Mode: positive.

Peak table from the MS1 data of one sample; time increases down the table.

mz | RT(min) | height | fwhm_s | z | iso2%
421.352 | 16.10 | 1.1e2 | 35 | - | -
541.548 | 16.10 | 1.1e2 | 26 | - | -
499.400 | 16.10 | 1.1e2 | 18 | - | -
357.264 | 16.10 | 1.0e2 | 37 | - | -
366.319 | 16.10 | 1.0e2 | 15 | - | -
473.375 | 16.10 | 9.3e1 | 6 | - | -
499.501 | 16.10 | 7.5e1 | 9 | - | -
429.317 | 16.10 | 7.5e1 | 12 | - | -
596.496 | 16.10 | 6.8e1 | 4 | - | -
431.331 | 16.10 | 5.4e1 | 7 | - | -
500.507 | 16.10 | 5.3e1 | 3 | - | -
417.314 | 16.10 | 5.0e1 | 4 | - | -
425.269 | 16.10 | 4.7e1 | 3 | - | -
445.331 | 16.11 | 1.6e2 | 30 | - | -
610.613 | 16.11 | 1.4e2 | 5 | - | -
491.429 | 16.11 | 1.4e2 | 20 | - | -
467.419 | 16.11 | 1.3e2 | 4 | - | -
393.320 | 16.11 | 6.9e1 | 9 | - | -
355.298 | 16.11 | 6.4e1 | 16 | - | -
223.993 | 16.11 | 5.9e1 | 8 | - | -
747.552 | 16.11 | 5.8e1 | 9 | - | -
741.439 | 16.11 | 5.8e1 | 11 | - | -
472.484 | 16.11 | 5.0e1 | 14 | - | -
413.383 | 16.11 | 5.0e1 | 11 | - | -
417.326 | 16.11 | 4.4e1 | 6 | - | -
545.472 | 16.12 | 1.5e2 | 12 | - | -
624.638 | 16.12 | 1.4e2 | 7 | - | -
633.602 | 16.12 | 1.3e2 | 19 | - | -
513.414 | 16.12 | 9.9e1 | 7 | - | -
575.433 | 16.12 | 9.1e1 | 4 | - | -
367.307 | 16.12 | 8.1e1 | 7 | - | -
363.275 | 16.12 | 7.9e1 | 5 | - | -
583.483 | 16.12 | 6.7e1 | 8 | - | -
624.523 | 16.12 | 6.1e1 | 5 | - | -
511.398 | 16.12 | 5.6e1 | 3 | - | -
718.709 | 16.12 | 4.8e1 | 5 | - | -
732.707 | 16.12 | 4.4e1 | 6 | - | -
705.694 | 16.12 | 4.3e1 | 2 | - | -
573.404 | 16.13 | 1.5e2 | 9 | - | -
455.405 | 16.13 | 1.2e2 | 3 | - | -
435.367 | 16.13 | 1.2e2 | 63 | - | -
569.576 | 16.13 | 1.0e2 | 4 | - | -
489.419 | 16.13 | 9.0e1 | 5 | - | -
527.538 | 16.13 | 8.2e1 | 17 | - | -
456.443 | 16.13 | 8.1e1 | 4 | - | -
415.304 | 16.13 | 8.0e1 | 10 | - | -
469.360 | 16.13 | 7.2e1 | 11 | - | -
716.700 | 16.13 | 4.3e1 | 3 | - | -
561.513 | 16.13 | 1.5e2 | 3 | - | -
517.444 | 16.13 | 1.3e2 | 23 | - | -
599.524 | 16.13 | 1.2e2 | 6 | - | -
503.429 | 16.13 | 1.1e2 | 7 | - | -
698.608 | 16.13 | 1.1e2 | 12 | - | -
647.622 | 16.13 | 1.0e2 | 24 | - | -
540.443 | 16.13 | 7.5e1 | 4 | - | -
611.622 | 16.13 | 6.9e1 | 10 | - | -
667.674 | 16.13 | 6.7e1 | 9 | - | -
497.376 | 16.13 | 5.9e1 | 7 | - | -
467.345 | 16.13 | 5.8e1 | 6 | - | -
141.987 | 16.13 | 4.7e1 | 5 | - | -
424.375 | 16.14 | 1.6e2 | 11 | - | -
644.605 | 16.14 | 1.4e2 | 15 | - | -
649.626 | 16.14 | 9.5e1 | 3 | - | -
610.191 | 16.14 | 4.3e1 | 4 | - | -
664.660 | 16.15 | 1.3e2 | 59 | - | -
595.597 | 16.15 | 1.3e2 | 4 | - | -
657.563 | 16.15 | 1.0e2 | 8 | - | -
453.416 | 16.15 | 9.8e1 | 8 | - | -
554.449 | 16.15 | 8.6e1 | 6 | - | -
528.539 | 16.15 | 7.0e1 | 6 | - | -
375.274 | 16.15 | 4.7e1 | 11 | - | -
481.445 | 16.16 | 1.4e2 | 31 | - | -
658.500 | 16.16 | 1.3e2 | 3 | - | -
674.650 | 16.16 | 1.1e2 | 4 | - | -
668.607 | 16.16 | 1.0e2 | 12 | - | -
439.395 | 16.16 | 9.1e1 | 6 | - | -
474.404 | 16.16 | 8.6e1 | 5 | - | -
616.467 | 16.16 | 7.6e1 | 4 | - | -
696.624 | 16.16 | 7.0e1 | 4 | - | -
349.286 | 16.16 | 6.5e1 | 8 | - | -
472.386 | 16.16 | 5.8e1 | 6 | - | -
598.523 | 16.17 | 1.2e2 | 8 | - | -
411.362 | 16.17 | 1.1e2 | 16 | - | -
568.461 | 16.17 | 9.4e1 | 3 | - | -
690.669 | 16.17 | 9.3e1 | 3 | - | -
366.322 | 16.17 | 8.9e1 | 12 | - | -
460.381 | 16.17 | 8.4e1 | 13 | - | -
556.577 | 16.17 | 7.5e1 | 5 | - | -
182.970 | 16.17 | 6.9e1 | 9 | - | -
338.340 | 16.17 | 6.7e1 | 5 | - | -
466.343 | 16.17 | 6.3e1 | 3 | - | -
141.964 | 16.17 | 5.1e1 | 14 | - | -
673.517 | 16.17 | 5.0e1 | 6 | - | -
458.355 | 16.17 | 4.6e1 | 4 | - | -
653.676 | 16.17 | 4.4e1 | 7 | - | -
603.551 | 16.18 | 1.6e2 | 12 | - | -
424.368 | 16.18 | 1.5e2 | 28 | - | -
478.432 | 16.18 | 1.5e2 | 45 | - | -
650.646 | 16.18 | 1.5e2 | 22 | - | -
678.666 | 16.18 | 1.3e2 | 10 | - | -
461.379 | 16.18 | 1.3e2 | 31 | - | -
433.346 | 16.18 | 9.1e1 | 4 | - | -
422.367 | 16.18 | 9.1e1 | 17 | - | -
367.312 | 16.18 | 8.3e1 | 7 | - | -
511.392 | 16.18 | 7.4e1 | 4 | - | -
707.506 | 16.18 | 6.8e1 | 7 | - | -
531.443 | 16.19 | 1.6e2 | 4 | - | -
410.355 | 16.19 | 1.5e2 | 46 | - | -
504.445 | 16.19 | 1.5e2 | 6 | - | -
626.553 | 16.19 | 1.4e2 | 9 | - | -
676.658 | 16.19 | 1.3e2 | 10 | - | -
447.367 | 16.19 | 1.3e2 | 22 | - | -
573.512 | 16.19 | 1.1e2 | 7 | - | -
702.537 | 16.19 | 1.1e2 | 10 | - | -
465.342 | 16.19 | 1.0e2 | 3 | - | -
700.544 | 16.19 | 9.6e1 | 8 | - | -
488.414 | 16.19 | 9.4e1 | 15 | - | -
380.328 | 16.19 | 9.4e1 | 22 | - | -
716.547 | 16.19 | 8.8e1 | 3 | - | -
583.592 | 16.19 | 8.7e1 | 10 | - | -
555.445 | 16.19 | 8.6e1 | 6 | - | -
597.607 | 16.19 | 7.3e1 | 17 | - | -
489.335 | 16.19 | 6.6e1 | 6 | - | -
921.706 | 16.19 | 4.8e1 | 10 | - | -
471.476 | 16.19 | 3.8e1 | 6 | - | -
493.447 | 16.19 | 1.4e2 | 17 | - | -
555.561 | 16.19 | 1.2e2 | 17 | - | -
569.583 | 16.19 | 1.0e2 | 4 | - | -
599.514 | 16.19 | 1.0e2 | 3 | - | -
585.495 | 16.19 | 1.0e2 | 4 | - | -
409.353 | 16.19 | 7.5e1 | 23 | - | -
669.568 | 16.19 | 7.4e1 | 5 | - | -
402.298 | 16.19 | 5.5e1 | 14 | - | -
658.512 | 16.20 | 1.5e2 | 4 | 1 | -
589.540 | 16.20 | 1.5e2 | 12 | - | -
595.587 | 16.20 | 1.2e2 | 4 | - | -
610.622 | 16.20 | 1.2e2 | 3 | - | -
473.371 | 16.20 | 1.1e2 | 7 | - | -
568.473 | 16.20 | 1.0e2 | 4 | - | -
515.428 | 16.20 | 1.0e2 | 23 | - | -
699.611 | 16.20 | 8.1e1 | 6 | - | -
710.636 | 16.20 | 5.8e1 | 4 | - | -
319.301 | 16.20 | 5.8e1 | 4 | - | -
513.524 | 16.20 | 5.7e1 | 5 | - | -
920.698 | 16.20 | 5.1e1 | 5 | - | -
536.164 | 16.20 | 3.5e1 | 7 | - | -
539.529 | 16.21 | 1.6e2 | 31 | - | -
561.510 | 16.21 | 1.5e2 | 5 | - | -
423.359 | 16.21 | 1.3e2 | 16 | - | -
557.458 | 16.21 | 1.3e2 | 6 | - | -
465.413 | 16.21 | 1.2e2 | 7 | - | -
629.564 | 16.21 | 1.2e2 | 7 | - | -
515.420 | 16.21 | 9.4e1 | 5 | - | -
354.290 | 16.21 | 8.4e1 | 10 | - | -
429.323 | 16.21 | 6.6e1 | 16 | - | -
740.657 | 16.21 | 5.2e1 | 5 | - | -
533.471 | 16.22 | 1.4e2 | 5 | - | -
511.500 | 16.22 | 1.3e2 | 5 | - | -
366.315 | 16.22 | 1.0e2 | 17 | - | -
667.571 | 16.22 | 6.2e1 | 4 | - | -
639.655 | 16.22 | 6.1e1 | 4 | - | -
483.377 | 16.22 | 6.1e1 | 3 | - | -
412.389 | 16.22 | 5.4e1 | 3 | - | -
368.313 | 16.22 | 5.4e1 | 3 | - | -
654.590 | 16.23 | 1.0e2 | 6 | - | -
439.390 | 16.23 | 9.5e1 | 7 | - | -
540.439 | 16.23 | 8.9e1 | 6 | - | -
680.690 | 16.23 | 7.5e1 | 8 | - | -
663.647 | 16.23 | 7.1e1 | 6 | - | -
389.289 | 16.23 | 6.6e1 | 15 | - | -
672.516 | 16.23 | 6.5e1 | 4 | - | -
612.529 | 16.24 | 1.4e2 | 4 | - | -
516.440 | 16.24 | 1.2e2 | 5 | - | -
469.456 | 16.24 | 7.0e1 | 6 | - | -
514.533 | 16.24 | 6.2e1 | 6 | - | -
427.392 | 16.24 | 5.7e1 | 4 | - | -
381.327 | 16.24 | 4.7e1 | 8 | - | -
243.890 | 16.24 | 4.5e1 | 10 | - | -
744.572 | 16.24 | 4.4e1 | 3 | - | -
587.509 | 16.24 | 1.4e2 | 7 | - | -
557.469 | 16.24 | 1.4e2 | 9 | - | -
491.420 | 16.24 | 1.4e2 | 7 | - | -
477.408 | 16.24 | 1.3e2 | 20 | - | -
545.473 | 16.24 | 1.3e2 | 12 | - | -
501.410 | 16.24 | 1.0e2 | 12 | - | -
635.616 | 16.24 | 9.7e1 | 9 | - | -
569.470 | 16.24 | 9.1e1 | 4 | - | -
682.620 | 16.24 | 8.7e1 | 7 | - | -
702.668 | 16.24 | 8.0e1 | 5 | - | -
397.343 | 16.24 | 7.6e1 | 15 | - | -
354.297 | 16.24 | 6.6e1 | 9 | - | -
584.609 | 16.24 | 6.4e1 | 7 | - | -
456.449 | 16.24 | 6.2e1 | 5 | - | -
525.410 | 16.24 | 6.1e1 | 4 | - | -
707.490 | 16.24 | 5.9e1 | 4 | - | -
630.468 | 16.24 | 5.7e1 | 6 | - | -
313.237 | 16.24 | 5.6e1 | 5 | - | -
428.413 | 16.24 | 4.9e1 | 4 | - | -
444.336 | 16.24 | 4.4e1 | 6 | - | -
455.392 | 16.25 | 1.4e2 | 4 | - | -
487.383 | 16.25 | 1.3e2 | 8 | - | -
484.484 | 16.25 | 1.0e2 | 12 | - | -
690.673 | 16.25 | 9.8e1 | 7 | - | -
433.353 | 16.25 | 9.8e1 | 8 | - | -
421.353 | 16.25 | 9.5e1 | 27 | - | -
649.633 | 16.25 | 8.9e1 | 6 | - | -
610.527 | 16.25 | 8.7e1 | 5 | - | -
541.434 | 16.25 | 8.1e1 | 16 | - | -
471.366 | 16.25 | 7.8e1 | 14 | - | -
408.361 | 16.25 | 7.4e1 | 22 | - | -
393.317 | 16.25 | 7.2e1 | 9 | - | -
372.108 | 16.25 | 6.1e1 | 3 | - | -
349.292 | 16.25 | 5.1e1 | 9 | - | -
338.347 | 16.25 | 5.1e1 | 4 | - | -
371.104 | 16.26 | 1.4e2 | 4 | - | -
638.634 | 16.26 | 1.4e2 | 5 | - | -
658.501 | 16.26 | 1.2e2 | 3 | - | -
453.409 | 16.26 | 1.1e2 | 4 | - | -
633.154 | 16.26 | 1.1e2 | 3 | - | -
623.625 | 16.26 | 9.9e1 | 8 | - | -
644.210 | 16.26 | 9.7e1 | 3 | - | -
690.685 | 16.26 | 8.3e1 | 6 | - | -
645.600 | 16.26 | 7.4e1 | 6 | - | -
365.291 | 16.26 | 7.2e1 | 21 | - | -
632.186 | 16.26 | 5.7e1 | 2 | - | -
718.709 | 16.26 | 5.7e1 | 9 | - | -
486.492 | 16.26 | 4.4e1 | 4 | - | -
642.579 | 16.27 | 1.5e2 | 11 | - | -
498.398 | 16.27 | 1.4e2 | 30 | - | -
674.641 | 16.27 | 1.3e2 | 17 | - | -
517.442 | 16.27 | 1.3e2 | 8 | - | -
451.391 | 16.27 | 1.2e2 | 8 | - | -
595.592 | 16.27 | 1.1e2 | 3 | - | -
474.390 | 16.27 | 9.1e1 | 4 | - | -
637.645 | 16.27 | 6.8e1 | 3 | - | -
419.338 | 16.27 | 6.2e1 | 6 | - | -
595.492 | 16.27 | 6.1e1 | 4 | - | -
514.525 | 16.27 | 5.6e1 | 2 | - | -
716.701 | 16.27 | 5.6e1 | 7 | - | -
405.319 | 16.27 | 4.8e1 | 7 | - | -
282.286 | 16.27 | 4.8e1 | 5 | - | -
570.598 | 16.27 | 4.4e1 | 5 | - | -
732.713 | 16.27 | 4.3e1 | 6 | - | -
432.356 | 16.27 | 4.1e1 | 6 | - | -
441.372 | 16.28 | 1.4e2 | 8 | - | -
423.361 | 16.28 | 1.3e2 | 12 | - | -
514.434 | 16.28 | 8.9e1 | 20 | - | -
641.542 | 16.28 | 8.7e1 | 5 | - | -
625.529 | 16.28 | 7.5e1 | 8 | - | -
706.707 | 16.28 | 7.1e1 | 5 | - | -
677.667 | 16.28 | 6.5e1 | 9 | - | -
554.432 | 16.28 | 5.7e1 | 3 | - | -
697.435 | 16.29 | 1.5e2 | 5 | - | -
599.512 | 16.29 | 1.2e2 | 10 | - | -
631.588 | 16.29 | 9.0e1 | 4 | - | -
704.687 | 16.29 | 8.3e1 | 9 | - | -
583.601 | 16.29 | 7.7e1 | 4 | - | -
665.666 | 16.29 | 5.8e1 | 7 | - | -
802.617 | 16.29 | 4.0e1 | 10 | - | -
494.814 | 16.29 | 3.4e1 | 5 | - | -
619.577 | 16.30 | 1.6e2 | 4 | - | -
531.437 | 16.30 | 1.6e2 | 11 | - | -
489.410 | 16.30 | 1.3e2 | 12 | - | -
672.632 | 16.30 | 1.2e2 | 17 | - | -
686.634 | 16.30 | 9.1e1 | 7 | - | -
700.667 | 16.30 | 6.6e1 | 8 | - | -
651.539 | 16.30 | 5.3e1 | 5 | - | -
387.273 | 16.30 | 3.5e1 | 5 | - | -
465.406 | 16.30 | 1.4e2 | 4 | - | -
601.544 | 16.30 | 1.1e2 | 5 | - | -
460.374 | 16.30 | 7.5e1 | 17 | - | -
703.547 | 16.30 | 7.2e1 | 4 | - | -
714.547 | 16.30 | 7.1e1 | 6 | - | -
186.987 | 16.30 | 4.5e1 | 4 | - | -
542.439 | 16.31 | 1.5e2 | 4 | - | -
525.510 | 16.31 | 1.4e2 | 13 | - | -
505.446 | 16.31 | 1.3e2 | 6 | - | -
676.664 | 16.31 | 1.2e2 | 4 | - | -
511.500 | 16.31 | 1.1e2 | 4 | - | -
425.374 | 16.31 | 1.1e2 | 7 | - | -
964.707 | 16.31 | 5.5e1 | 3 | - | -
291.260 | 16.31 | 5.4e1 | 8 | - | -
678.246 | 16.31 | 5.0e1 | 6 | - | -
600.544 | 16.32 | 1.5e2 | 5 | - | -
584.506 | 16.32 | 1.3e2 | 11 | - | -
613.524 | 16.32 | 1.2e2 | 29 | - | -
555.571 | 16.32 | 1.0e2 | 8 | - | -
655.275 | 16.32 | 9.7e1 | 4 | - | -
568.468 | 16.32 | 8.8e1 | 9 | - | -
513.513 | 16.32 | 6.8e1 | 4 | - | -
612.537 | 16.33 | 1.5e2 | 6 | - | -
531.450 | 16.33 | 1.4e2 | 5 | - | -
512.416 | 16.33 | 1.1e2 | 6 | - | -
609.609 | 16.33 | 1.1e2 | 10 | - | -
439.395 | 16.33 | 1.0e2 | 4 | - | -
688.661 | 16.33 | 9.7e1 | 18 | - | -
617.478 | 16.33 | 7.2e1 | 3 | - | -
705.693 | 16.33 | 4.2e1 | 3 | - | -
658.518 | 16.34 | 1.4e2 | 4 | - | -
575.528 | 16.34 | 1.2e2 | 4 | - | -
934.691 | 16.34 | 5.6e1 | 5 | - | -
689.655 | 16.34 | 5.6e1 | 3 | - | -
383.327 | 16.34 | 4.1e1 | 4 | - | -
491.418 | 16.35 | 1.4e2 | 10 | - | -
619.594 | 16.35 | 1.4e2 | 4 | - | -
644.599 | 16.35 | 1.4e2 | 4 | - | -
447.361 | 16.35 | 1.3e2 | 9 | - | -
543.452 | 16.35 | 1.3e2 | 8 | - | -
357.267 | 16.35 | 1.3e2 | 18 | - | -
616.460 | 16.35 | 1.0e2 | 9 | - | -
411.362 | 16.35 | 9.2e1 | 33 | - | -
624.529 | 16.35 | 8.1e1 | 5 | - | -
457.356 | 16.35 | 7.2e1 | 9 | - | -
631.500 | 16.35 | 6.7e1 | 3 | - | -
103.960 | 16.35 | 6.0e1 | 41 | - | -
674.501 | 16.35 | 5.6e1 | 5 | - | -
338.342 | 16.35 | 4.7e1 | 10 | - | -
547.490 | 16.35 | 1.5e2 | 16 | - | -
920.687 | 16.35 | 1.3e2 | 9 | 1 | -
543.441 | 16.35 | 1.1e2 | 5 | - | -
621.611 | 16.35 | 1.0e2 | 4 | - | -
726.624 | 16.35 | 9.2e1 | 9 | - | -
925.637 | 16.35 | 9.1e1 | 7 | - | -
448.384 | 16.35 | 8.4e1 | 6 | - | -
890.676 | 16.35 | 5.3e1 | 4 | - | -
102.094 | 16.35 | 4.8e1 | 8 | - | -
420.354 | 16.35 | 4.8e1 | 8 | - | -
512.513 | 16.36 | 1.6e2 | 24 | - | -
662.636 | 16.36 | 1.5e2 | 3 | - | -
507.466 | 16.36 | 1.3e2 | 4 | - | -
877.650 | 16.36 | 1.1e2 | 6 | - | -
671.569 | 16.36 | 9.8e1 | 3 | - | -
474.398 | 16.36 | 9.1e1 | 17 | - | -
472.379 | 16.36 | 6.5e1 | 14 | - | -
485.387 | 16.37 | 1.5e2 | 22 | - | -
658.502 | 16.37 | 1.4e2 | 6 | - | -
377.298 | 16.37 | 9.1e1 | 14 | - | -
611.513 | 16.37 | 8.6e1 | 7 | - | -
583.487 | 16.37 | 6.8e1 | 5 | - | -
427.389 | 16.37 | 6.7e1 | 13 | - | -
790.592 | 16.37 | 6.2e1 | 10 | - | -
688.527 | 16.37 | 6.2e1 | 4 | - | -
597.610 | 16.37 | 6.0e1 | 5 | - | -
511.390 | 16.37 | 6.0e1 | 7 | - | -
878.669 | 16.37 | 5.7e1 | 4 | - | -
420.360 | 16.37 | 5.4e1 | 4 | - | -
470.361 | 16.37 | 3.5e1 | 5 | - | -
335.281 | 16.38 | 1.3e2 | 36 | - | -
881.610 | 16.38 | 1.2e2 | 5 | 1 | -
366.318 | 16.38 | 9.3e1 | 16 | - | -
710.629 | 16.38 | 8.2e1 | 7 | - | -
433.357 | 16.38 | 7.5e1 | 5 | - | -
103.959 | 16.38 | 5.7e1 | 41 | - | -
679.679 | 16.38 | 5.3e1 | 6 | - | -
897.589 | 16.38 | 5.0e1 | 4 | - | -
441.370 | 16.39 | 1.5e2 | 4 | - | -
517.437 | 16.39 | 1.5e2 | 3 | - | -
603.541 | 16.39 | 1.4e2 | 6 | - | -
505.443 | 16.39 | 1.4e2 | 9 | - | -
485.382 | 16.39 | 1.4e2 | 4 | - | -
533.474 | 16.39 | 1.3e2 | 16 | - | -
451.395 | 16.39 | 1.3e2 | 7 | - | -
642.586 | 16.39 | 1.3e2 | 8 | - | -
477.414 | 16.39 | 1.2e2 | 5 | - | -
668.594 | 16.39 | 1.1e2 | 16 | - | -
641.543 | 16.39 | 8.9e1 | 7 | - | -
596.501 | 16.39 | 8.7e1 | 4 | - | -
625.539 | 16.39 | 8.7e1 | 6 | - | -
597.490 | 16.39 | 7.8e1 | 5 | - | -
355.298 | 16.39 | 6.9e1 | 15 | - | -
403.305 | 16.39 | 5.8e1 | 13 | - | -
745.568 | 16.39 | 4.6e1 | 4 | - | -
628.197 | 16.39 | 4.2e1 | 6 | - | -
731.581 | 16.39 | 3.9e1 | 5 | - | -
471.469 | 16.39 | 3.4e1 | 6 | - | -
598.538 | 16.40 | 1.5e2 | 3 | - | -
610.624 | 16.40 | 1.4e2 | 9 | - | -
571.477 | 16.40 | 1.4e2 | 8 | - | -
644.609 | 16.40 | 1.3e2 | 3 | - | -
595.587 | 16.40 | 1.3e2 | 9 | - | -
493.441 | 16.40 | 1.3e2 | 5 | - | -
702.532 | 16.40 | 1.2e2 | 6 | - | -
501.402 | 16.40 | 1.1e2 | 5 | - | -
635.598 | 16.40 | 1.1e2 | 6 | - | -
680.692 | 16.40 | 9.5e1 | 5 | - | -
486.395 | 16.40 | 8.1e1 | 13 | - | -
644.487 | 16.40 | 6.9e1 | 4 | - | -
513.520 | 16.40 | 6.5e1 | 6 | - | -
846.648 | 16.40 | 5.9e1 | 6 | 1 | -
500.520 | 16.40 | 5.0e1 | 9 | - | -
431.332 | 16.40 | 4.8e1 | 4 | - | -
369.321 | 16.40 | 4.3e1 | 5 | - | -
656.571 | 16.41 | 1.5e2 | 5 | - | -
601.531 | 16.41 | 1.5e2 | 7 | - | -
547.482 | 16.41 | 1.4e2 | 3 | - | -
503.426 | 16.41 | 1.4e2 | 9 | - | -
512.412 | 16.41 | 1.3e2 | 31 | - | -
487.387 | 16.41 | 1.2e2 | 9 | - | -
672.623 | 16.41 | 1.0e2 | 8 | - | -
654.589 | 16.41 | 9.9e1 | 3 | - | -
